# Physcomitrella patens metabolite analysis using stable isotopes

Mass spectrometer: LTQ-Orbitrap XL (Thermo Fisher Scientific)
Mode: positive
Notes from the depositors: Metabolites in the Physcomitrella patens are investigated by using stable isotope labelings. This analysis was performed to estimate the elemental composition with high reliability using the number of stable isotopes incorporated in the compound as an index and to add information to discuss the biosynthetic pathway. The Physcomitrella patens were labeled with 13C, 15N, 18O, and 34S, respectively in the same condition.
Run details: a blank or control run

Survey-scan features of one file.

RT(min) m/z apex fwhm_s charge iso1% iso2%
13.68 202.011 6.0e3 20 - - -
13.79 232.992 1.0e4 41 - - -
13.79 258.983 8.3e3 32 - - -
13.79 171.993 5.8e3 36 - - -
13.83 232.986 1.6e4 11 - - -
13.91 582.207 1.7e4 420 - - -
13.91 122.096 1.2e4 34 - - -
13.91 282.999 1.2e4 20 - - -
13.91 176.930 7.4e3 9 - - -
13.91 248.995 7.2e3 84 - - -
13.91 578.677 5.9e3 11 - - -
13.94 232.994 8.3e3 32 - - -
13.94 167.055 5.5e3 162 - - -
13.94 393.291 5.5e3 25 - - -
13.94 578.447 5.2e3 25 - - -
13.98 232.996 1.0e4 13 - - -
13.98 232.964 8.6e3 29 - - -
13.98 232.999 5.9e3 52 - - -
13.98 189.958 5.3e3 64 - - -
13.98 578.505 4.8e3 41 - - -
14.02 176.922 8.2e3 30 - - -
14.02 171.993 5.0e3 30 - - -
14.02 260.993 4.9e3 11 - - -
14.09 110.522 1.4e4 39 - - -
14.09 186.952 5.9e3 39 - - -
14.09 210.024 4.6e3 39 - - -
14.17 186.981 5.9e3 21 - - -
14.17 232.967 5.4e3 21 - - -
14.21 112.018 1.8e4 23 - - -
14.21 228.986 8.9e3 21 - - -
14.21 198.084 7.6e3 194 - - -
14.21 181.988 7.3e3 52 - - -
14.21 186.952 6.9e3 25 - - -
14.21 176.930 6.8e3 30 - - -
14.21 177.034 5.3e3 16 - - -
14.25 135.102 1.4e4 16 - - -
14.25 578.608 5.0e3 21 - - -
14.29 232.988 1.2e4 68 - - -
14.29 578.676 6.2e3 23 - - -
14.32 152.128 4.9e3 18 - - -
14.32 328.915 4.9e3 52 - - -
14.44 171.993 5.7e3 27 - - -
14.48 279.126 5.3e3 208 - - -
14.52 252.011 2.2e4 228 - - -
14.52 186.953 7.4e3 45 - - -
14.52 182.989 5.7e3 43 - - -
14.52 182.989 5.2e3 100 - - -
14.55 232.975 2.1e4 18 - - -
14.55 176.922 1.0e4 23 - - -
14.55 163.000 6.6e3 261 - - -
14.59 232.987 1.2e4 55 - - -
14.59 583.206 6.0e3 118 - - -
14.74 187.126 1.2e4 793 - - -
14.74 388.342 9.5e3 374 - - -
14.74 186.981 6.1e3 20 - - -
14.74 197.763 5.8e3 114 - - -
14.78 372.319 8.5e3 576 - - -
14.78 539.146 8.4e3 182 - - -
14.78 280.162 5.0e3 277 - - -
14.82 232.974 1.0e4 32 - - -
14.82 171.993 5.2e3 32 - - -
14.86 181.988 8.2e3 14 - - -
14.86 177.034 4.8e3 18 - - -
14.89 112.018 2.4e4 39 - - -
14.89 149.956 2.1e4 14 - - -
14.89 258.886 9.0e3 9 - - -
14.89 157.999 5.3e3 57 - - -
14.89 327.926 5.2e3 16 - - -
14.93 110.522 1.6e4 52 - - -
14.93 176.930 5.2e3 52 - - -
14.97 195.123 2.1e4 314 - - -
14.97 182.982 6.3e3 18 - - -
15.01 100.510 9.9e3 18 - - -
15.01 235.169 8.7e3 316 - - -
15.01 232.990 7.8e3 32 - - -
15.05 127.506 1.5e4 119 - - -
15.05 212.149 5.3e3 159 - - -
15.05 312.013 4.9e3 43 - - -
15.05 149.023 4.8e3 143 - - -
15.05 188.629 4.7e3 265 - - -
15.08 310.016 5.0e3 190 - - -
15.12 117.091 9.1e3 14 - - -
15.16 135.102 3.9e4 16 - - -
15.16 152.128 1.6e4 25 - - -
15.20 234.018 6.0e3 14 - - -
15.23 170.469 7.5e3 25 - - -
15.23 224.012 4.7e3 23 - - -
15.27 112.018 3.3e4 39 - - -
15.27 245.993 1.0e4 25 - - -
15.27 186.981 9.5e3 32 - - -
15.27 321.894 8.0e3 14 - - -
15.27 181.988 6.5e3 37 - - -
15.27 306.892 5.6e3 41 - - -
15.27 264.004 5.1e3 12 - - -
15.39 202.012 6.3e3 53 - - -
15.47 232.975 1.2e4 25 - - -
15.54 191.947 7.4e3 11 - - -
15.54 234.984 7.3e3 69 - - -
15.54 171.993 6.7e3 90 - - -
15.54 147.047 5.4e3 59 - - -
